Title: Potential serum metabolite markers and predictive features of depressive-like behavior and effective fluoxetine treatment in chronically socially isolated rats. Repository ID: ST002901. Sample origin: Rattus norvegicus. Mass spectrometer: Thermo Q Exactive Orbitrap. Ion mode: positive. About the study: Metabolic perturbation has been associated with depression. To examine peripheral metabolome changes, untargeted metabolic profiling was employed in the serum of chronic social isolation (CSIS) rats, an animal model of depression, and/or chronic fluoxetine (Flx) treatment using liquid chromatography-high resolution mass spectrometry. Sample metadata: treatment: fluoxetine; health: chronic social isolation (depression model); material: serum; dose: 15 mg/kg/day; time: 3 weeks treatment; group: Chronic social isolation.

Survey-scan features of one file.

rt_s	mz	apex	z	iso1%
356	531.3087	3.1e5	-	-
356	394.2942	2.4e5	1	23
356	514.2821	1.6e5	-	-
356	350.2318	8.9e4	-	-
356	235.0893	5.8e4	-	-
356	165.0463	5.5e4	-	-
356	384.3099	5.3e4	-	-
356	209.1282	4.7e4	-	-
356	81.0472	4.6e4	-	-
356	109.0714	2.9e4	-	-
356	196.1329	2.6e4	-	-
356	105.0445	2.3e4	-	-
360	147.0914	4.8e5	-	-
360	84.0806	3.8e5	-	-
360	386.3255	3.4e5	1	29
360	181.0790	2.2e5	-	-
360	63.2740	1.5e5	-	-
360	185.0706	1.3e5	-	-
360	158.1538	9.6e4	-	-
360	807.4273	3.5e4	-	-
360	73.0274	2.1e4	-	-
363	368.2786	1.1e6	1	21
363	271.0918	8.8e5	-	-
363	130.0497	3.3e5	-	-
363	308.2212	2.1e5	-	-
363	184.0601	1.9e5	-	-
363	118.1224	1.7e5	-	-
363	83.0516	1.3e5	-	-
363	154.1223	9.1e4	-	-
363	146.1173	6.6e4	-	-
363	242.0824	6.1e4	-	-
363	171.0761	4.8e4	-	-
363	238.0745	3.8e4	-	-
363	60.0810	3.6e4	-	-
363	201.0867	3.2e4	-	-
363	214.1434	2.5e4	-	-
363	174.0759	2.4e4	-	-
363	110.5214	2.3e4	-	-
363	89.0708	2.3e4	-	-
363	124.0585	2.3e4	-	-
